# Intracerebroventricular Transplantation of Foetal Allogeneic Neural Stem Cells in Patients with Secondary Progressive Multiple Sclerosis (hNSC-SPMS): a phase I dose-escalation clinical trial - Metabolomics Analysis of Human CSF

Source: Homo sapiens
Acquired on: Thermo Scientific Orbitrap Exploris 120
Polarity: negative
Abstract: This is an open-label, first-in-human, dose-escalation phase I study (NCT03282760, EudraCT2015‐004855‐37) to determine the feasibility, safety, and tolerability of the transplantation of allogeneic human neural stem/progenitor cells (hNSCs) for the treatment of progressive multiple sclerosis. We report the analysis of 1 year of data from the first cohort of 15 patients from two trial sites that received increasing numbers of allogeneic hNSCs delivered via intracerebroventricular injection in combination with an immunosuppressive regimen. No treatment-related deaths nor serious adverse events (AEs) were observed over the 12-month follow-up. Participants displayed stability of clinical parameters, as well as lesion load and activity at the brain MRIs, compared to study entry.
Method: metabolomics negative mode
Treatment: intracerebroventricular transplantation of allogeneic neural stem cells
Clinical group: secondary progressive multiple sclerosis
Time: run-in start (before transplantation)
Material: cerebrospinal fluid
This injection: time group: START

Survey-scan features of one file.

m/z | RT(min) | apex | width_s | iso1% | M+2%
248.582 | 3.75 | 1.2e5 | 2 | - | -
617.231 | 3.75 | 1.2e5 | 2 | - | -
781.114 | 3.75 | 9.8e4 | 3 | - | -
819.136 | 3.75 | 8.4e4 | 3 | - | -
311.099 | 3.75 | 8.0e4 | 24 | - | -
198.932 | 3.75 | 7.8e4 | 2 | - | -
177.056 | 3.75 | 7.1e4 | 2 | - | -
341.174 | 3.75 | 6.6e5 | 4 | 15 | -
581.140 | 3.75 | 2.7e5 | 3 | 53 | -
449.295 | 3.75 | 2.6e5 | 4 | - | -
617.482 | 3.75 | 2.5e5 | 4 | 40 | -
121.030 | 3.75 | 1.9e5 | 3 | - | -
877.509 | 3.75 | 1.8e5 | 4 | - | -
535.099 | 3.75 | 1.7e5 | 2 | - | -
403.325 | 3.75 | 1.5e5 | 3 | - | -
609.200 | 3.75 | 1.2e5 | 1 | - | -
306.197 | 3.75 | 1.2e5 | 3 | - | -
534.354 | 3.75 | 1.1e5 | 4 | - | -
653.459 | 3.75 | 9.7e4 | 2 | - | -
721.147 | 3.75 | 8.7e4 | 1 | - | -
102.020 | 3.75 | 8.3e4 | 1 | - | -
167.045 | 3.75 | 7.7e4 | 2 | - | -
403.289 | 3.75 | 7.4e4 | 3 | - | -
227.041 | 3.75 | 6.9e4 | 2 | - | -
511.359 | 3.76 | 6.3e5 | 9 | - | -
285.083 | 3.76 | 3.5e5 | 3 | - | -
425.185 | 3.76 | 3.2e5 | 4 | - | -
701.594 | 3.76 | 2.8e5 | 7 | 54 | -
850.491 | 3.76 | 2.8e5 | 3 | 65 | 25
607.202 | 3.76 | 2.2e5 | 2 | - | -
685.115 | 3.76 | 2.1e5 | 3 | 59 | 37
804.161 | 3.76 | 2.1e5 | 2 | 30 | -
902.522 | 3.76 | 2.0e5 | 4 | 68 | -
307.194 | 3.76 | 1.4e5 | 4 | - | -
683.173 | 3.76 | 1.3e5 | 4 | - | -
237.098 | 3.76 | 1.3e5 | 5 | - | -
411.170 | 3.76 | 1.2e5 | 3 | - | -
955.122 | 3.76 | 1.2e5 | 2 | - | -
231.087 | 3.76 | 1.2e5 | 2 | - | -
954.123 | 3.76 | 1.2e5 | 3 | - | -
269.249 | 3.76 | 1.1e5 | 2 | - | -
721.092 | 3.76 | 1.1e5 | 2 | - | -
419.152 | 3.76 | 1.1e5 | 4 | - | -
215.092 | 3.76 | 1.1e5 | 2 | - | -
73.030 | 3.76 | 1.0e5 | 73 | - | -
171.066 | 3.76 | 9.9e4 | 2 | - | -
818.158 | 3.76 | 8.9e4 | 4 | 76 | -
173.046 | 3.76 | 8.7e4 | 2 | - | -
639.128 | 3.76 | 8.3e4 | 2 | - | -
201.077 | 3.76 | 8.2e4 | 3 | - | -
72.993 | 3.76 | 8.1e4 | 5 | - | -
136.991 | 3.76 | 7.8e4 | 1 | - | -
300.102 | 3.76 | 7.8e4 | 2 | - | -
165.056 | 3.76 | 7.5e4 | 2 | - | -
847.582 | 3.76 | 6.4e4 | 1 | - | -
300.044 | 3.76 | 6.3e4 | 2 | - | -
155.002 | 3.76 | 1.4e6 | 2 | - | -
103.040 | 3.76 | 1.2e6 | 3 | - | -
128.035 | 3.76 | 1.1e6 | 1 | - | -
417.341 | 3.76 | 6.3e5 | 4 | 25 | -
445.085 | 3.76 | 5.1e5 | 7 | - | -
253.217 | 3.76 | 2.6e5 | 4 | - | -
129.056 | 3.76 | 2.5e5 | 5 | - | -
94.981 | 3.76 | 2.4e5 | 2 | - | -
117.019 | 3.76 | 2.4e5 | 3 | - | -
371.066 | 3.76 | 2.0e5 | 4 | - | -
241.075 | 3.76 | 1.5e5 | 2 | - | -
140.986 | 3.76 | 1.3e5 | 4 | - | -
372.294 | 3.76 | 1.2e5 | 4 | - | -
687.579 | 3.76 | 1.2e5 | 2 | - | -
161.100 | 3.76 | 1.1e5 | 2 | - | -
185.043 | 3.76 | 9.9e4 | 1 | - | -
279.233 | 3.76 | 8.1e4 | 3 | - | -
547.422 | 3.76 | 7.7e4 | 2 | - | -
577.432 | 3.76 | 6.8e4 | 1 | - | -
685.170 | 3.76 | 6.6e4 | 3 | - | -
137.036 | 3.76 | 6.2e4 | 2 | - | -
794.547 | 3.77 | 3.4e5 | 2 | 46 | 34
876.506 | 3.77 | 3.3e5 | 2 | - | -
103.004 | 3.77 | 2.4e5 | 2 | - | -
179.035 | 3.77 | 2.3e5 | 2 | - | -
159.066 | 3.77 | 1.6e5 | 4 | - | -
341.109 | 3.77 | 1.4e5 | 1 | - | -
705.097 | 3.77 | 1.4e5 | 2 | - | -
116.035 | 3.77 | 1.3e5 | 2 | - | -
871.626 | 3.77 | 1.3e5 | 2 | - | -
117.056 | 3.77 | 1.2e5 | 5 | - | -
232.925 | 3.77 | 1.2e5 | 2 | - | -
677.550 | 3.77 | 1.1e5 | 2 | - | -
900.595 | 3.77 | 1.0e5 | 2 | - | -
743.194 | 3.77 | 9.6e4 | 4 | - | -
222.121 | 3.77 | 8.8e4 | 3 | - | -
775.561 | 3.77 | 8.7e4 | 2 | - | -
843.659 | 3.77 | 8.1e4 | 2 | - | -
926.610 | 3.77 | 6.1e4 | 2 | - | -
519.391 | 3.77 | 1.3e6 | 3 | 34 | 5
804.576 | 3.77 | 7.0e5 | 3 | 53 | 15
778.560 | 3.77 | 7.0e5 | 3 | 52 | 15
669.175 | 3.77 | 5.6e5 | 2 | 45 | 37
830.592 | 3.77 | 5.1e5 | 2 | 45 | 27
